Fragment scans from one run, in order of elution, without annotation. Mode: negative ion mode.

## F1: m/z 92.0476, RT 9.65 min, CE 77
65.0147[117] 81.1570[85] 83.3940[70]
92.0476[999]

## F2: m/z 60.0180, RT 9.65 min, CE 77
60.0173[999]

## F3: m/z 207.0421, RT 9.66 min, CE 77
52.1103[71] 57.1465[90] 61.9885[999]
67.8211[77] 69.4078[78] 70.5221[85]
73.6563[68] 76.0313[85] 115.6903[67]
122.0649[144] 145.7869[75] 159.2235[73]

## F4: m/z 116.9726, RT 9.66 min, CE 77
59.0138[729] 73.0296[557] 99.9258[999]

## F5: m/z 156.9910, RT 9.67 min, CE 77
59.0140[999] 112.9228[72]

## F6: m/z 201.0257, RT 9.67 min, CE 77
59.0139[999] 94.0407[24] 157.0361[63]
201.0276[64]

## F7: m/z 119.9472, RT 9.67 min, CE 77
61.9885[999] 77.9698[65] 108.8577[42]

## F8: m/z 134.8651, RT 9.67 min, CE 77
44.2172[31] 53.9799[26] 57.9375[30]
73.1618[30] 90.5517[31] 134.8655[999]

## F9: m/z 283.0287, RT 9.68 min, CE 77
52.9426[314] 59.0140[999] 63.9953[314]
99.9878[352] 201.0263[585] 218.0092[309]

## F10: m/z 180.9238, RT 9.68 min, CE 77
83.0253[999] 105.9201[266] 143.4991[258]

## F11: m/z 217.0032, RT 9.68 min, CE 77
59.0139[999] 106.0359[39] 174.9925[320]
217.0036[79]

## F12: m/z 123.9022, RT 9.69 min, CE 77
63.9524[57] 65.2423[53] 72.5646[53]
91.9330[58] 100.4151[52] 123.9022[999]

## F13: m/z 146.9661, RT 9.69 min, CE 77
45.9935[36] 61.9884[999] 146.9655[13]

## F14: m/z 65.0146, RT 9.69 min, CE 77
46.7277[73] 65.0146[999]

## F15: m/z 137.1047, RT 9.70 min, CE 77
76.9706[96] 93.0470[110] 137.1046[999]

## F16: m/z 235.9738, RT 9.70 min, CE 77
59.0139[999] 150.5626[191] 172.6593[198]

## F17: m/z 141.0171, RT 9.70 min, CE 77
59.0139[999]

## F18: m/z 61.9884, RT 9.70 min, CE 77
45.9935[77] 61.9885[999]

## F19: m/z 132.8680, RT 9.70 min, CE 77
44.0500[25] 65.2565[28] 66.8156[30]
74.9706[28] 132.8681[999]

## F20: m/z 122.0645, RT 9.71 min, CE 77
61.9884[648] 76.0316[999] 94.0298[97]
122.0646[368]

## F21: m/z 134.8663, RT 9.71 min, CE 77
49.2801[29] 59.7554[30] 80.1141[30]
134.8656[999]

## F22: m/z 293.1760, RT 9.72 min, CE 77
155.8795[158] 220.1465[734] 221.1550[999]
236.1057[634]

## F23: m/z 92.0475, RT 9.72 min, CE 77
78.8815[97] 92.0477[999]

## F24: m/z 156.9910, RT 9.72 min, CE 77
51.0570[37] 59.0139[999] 112.9223[48]

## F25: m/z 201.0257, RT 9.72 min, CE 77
59.0139[999] 96.6534[23] 102.3058[25]
111.6712[23] 157.0360[60] 201.0262[67]

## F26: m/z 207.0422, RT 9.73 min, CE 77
61.9884[999] 67.0144[83] 122.0641[155]
165.0852[99]

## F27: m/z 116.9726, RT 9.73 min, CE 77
51.0534[269] 53.9754[233] 99.9262[999]

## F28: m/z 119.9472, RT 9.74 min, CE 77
61.9885[999] 65.0895[51] 66.9928[56]
95.0291[51] 119.9474[72]

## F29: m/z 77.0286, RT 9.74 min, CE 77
49.2990[41] 77.0286[999]

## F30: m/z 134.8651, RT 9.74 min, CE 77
42.0355[27] 49.4760[27] 51.3684[27]
134.8656[999]

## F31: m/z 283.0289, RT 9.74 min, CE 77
55.9731[325] 59.0140[999] 201.0252[394]
225.0263[322]

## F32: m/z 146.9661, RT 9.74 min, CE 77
45.9935[36] 61.9885[999]

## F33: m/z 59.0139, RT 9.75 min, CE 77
59.0139[999]

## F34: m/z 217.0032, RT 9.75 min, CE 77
59.0139[999] 72.0972[32] 174.9928[257]
217.0047[76]

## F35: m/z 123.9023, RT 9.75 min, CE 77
44.9306[69] 55.9516[86] 69.9072[69]
123.9023[999]

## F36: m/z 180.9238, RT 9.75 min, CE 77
47.1517[272] 51.4806[274] 66.4627[249]
66.6603[257] 83.0254[999] 127.6009[262]

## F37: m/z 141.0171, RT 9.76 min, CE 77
59.0139[999]

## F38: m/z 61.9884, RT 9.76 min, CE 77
45.9935[83] 61.9885[999]

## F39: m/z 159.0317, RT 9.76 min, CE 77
59.0140[269] 74.0426[56] 77.0286[999]
99.9263[229] 114.9210[65] 114.9497[175]
116.9289[324] 130.1576[56]

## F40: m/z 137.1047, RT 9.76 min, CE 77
58.0176[90] 70.9667[97] 76.9704[102]
94.9807[111] 137.1048[999]

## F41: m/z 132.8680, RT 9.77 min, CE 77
42.9447[25] 60.9227[22] 132.8680[999]

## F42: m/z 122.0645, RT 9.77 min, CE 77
61.9885[357] 76.0315[999] 122.0645[243]

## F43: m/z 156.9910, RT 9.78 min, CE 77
59.0139[999]

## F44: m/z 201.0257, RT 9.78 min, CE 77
59.0139[999] 99.9735[24] 139.8382[24]
157.0358[69] 201.0261[45]

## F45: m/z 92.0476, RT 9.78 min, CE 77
44.8785[90] 45.2839[97] 62.1797[77]
65.0147[195] 92.0476[999]

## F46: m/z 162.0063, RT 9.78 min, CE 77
61.9886[999] 88.6284[78]

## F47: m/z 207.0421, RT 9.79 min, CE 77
61.9885[999] 76.0318[104] 122.0655[173]
126.8635[67]

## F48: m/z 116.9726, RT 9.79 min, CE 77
50.0042[312] 75.0036[357] 99.9262[999]

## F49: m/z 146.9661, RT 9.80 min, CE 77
45.9935[36] 61.9885[999] 146.9665[11]

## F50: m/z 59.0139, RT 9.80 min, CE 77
47.0514[306] 59.0140[999]

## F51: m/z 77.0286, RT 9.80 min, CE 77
72.9992[9] 77.0286[999]

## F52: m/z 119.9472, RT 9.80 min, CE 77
41.6834[52] 57.7302[47] 57.8410[52]
61.9885[999]

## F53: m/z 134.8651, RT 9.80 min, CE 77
64.1996[33] 69.4187[30] 80.0838[29]
97.8459[26] 131.6763[32] 134.8654[999]

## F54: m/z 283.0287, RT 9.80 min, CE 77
51.0323[355] 59.0140[999] 71.0656[396]
75.0926[376] 80.1000[338] 126.8955[329]
171.9584[371] 201.0266[684]

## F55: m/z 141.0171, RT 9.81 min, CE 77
59.0139[999]

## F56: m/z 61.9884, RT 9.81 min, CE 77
45.9935[81] 61.9885[999]

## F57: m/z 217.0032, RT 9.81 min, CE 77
59.0139[999] 62.9353[39] 115.1262[36]
174.9929[354] 217.0032[150]

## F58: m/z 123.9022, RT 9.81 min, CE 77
48.9844[56] 94.0304[81] 123.9023[999]

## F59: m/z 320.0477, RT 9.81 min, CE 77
61.9884[999] 94.1424[699] 100.1607[668]
106.0215[791] 106.5800[776] 109.5559[725]

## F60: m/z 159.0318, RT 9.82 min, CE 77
41.0211[48] 59.0140[135] 77.0287[999]
99.9260[92] 111.9155[44] 114.9499[68]
116.9288[272]

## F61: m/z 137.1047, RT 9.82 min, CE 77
47.1061[83] 53.3370[84] 63.6377[109]
66.7772[85] 75.2703[96] 137.1049[999]

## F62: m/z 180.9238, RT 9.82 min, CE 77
43.8121[203] 46.4876[243] 76.1319[246]
83.0255[999] 94.3935[235] 95.1220[229]
104.2107[240] 112.9223[234] 168.2675[226]

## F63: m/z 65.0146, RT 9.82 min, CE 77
63.2049[61] 65.0147[999]

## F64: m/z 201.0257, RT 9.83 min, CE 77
54.9674[19] 59.0139[999] 157.0363[77]
201.0252[76]

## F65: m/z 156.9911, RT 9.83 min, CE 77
57.6011[49] 59.0140[999] 61.4163[58]
64.3971[48] 85.6453[47]

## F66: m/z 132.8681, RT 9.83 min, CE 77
80.1173[33] 81.6904[34] 102.3433[34]
132.8680[999]

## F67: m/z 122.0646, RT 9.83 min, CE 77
61.9885[724] 76.0316[999] 106.0460[81]
122.0645[205]

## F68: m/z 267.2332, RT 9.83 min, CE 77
99.9158[176] 106.8476[192] 267.2304[999]

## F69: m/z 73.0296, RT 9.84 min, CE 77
48.6580[63] 73.0297[999]

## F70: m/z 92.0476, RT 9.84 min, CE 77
44.3178[83] 57.4581[94] 65.0145[139]
67.5183[81] 75.1301[90] 79.3855[76]
79.7101[78] 92.0477[999]

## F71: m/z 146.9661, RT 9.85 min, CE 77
45.9935[37] 61.9885[999] 146.9658[11]

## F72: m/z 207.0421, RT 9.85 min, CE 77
46.6487[116] 50.6028[90] 53.8308[115]
61.9884[999] 113.2102[101]

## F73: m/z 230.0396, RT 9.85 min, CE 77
61.9885[999] 64.0511[106] 98.1093[110]
134.9467[105] 145.0619[140] 188.9577[107]
226.9852[98]

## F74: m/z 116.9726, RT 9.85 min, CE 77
46.1113[350] 78.0599[329] 79.6645[318]
91.1326[301] 99.9262[999]

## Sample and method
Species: Escherichia coli
Mass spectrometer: Thermo Orbitrap Exploris 240
Preparation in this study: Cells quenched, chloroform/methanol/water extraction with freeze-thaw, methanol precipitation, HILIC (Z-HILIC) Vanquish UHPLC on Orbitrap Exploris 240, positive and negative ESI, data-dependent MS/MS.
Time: 4 h
Strain: clinical isolate
Material: bacterial cell pellet
Treatment: untreated growth control
Dataset: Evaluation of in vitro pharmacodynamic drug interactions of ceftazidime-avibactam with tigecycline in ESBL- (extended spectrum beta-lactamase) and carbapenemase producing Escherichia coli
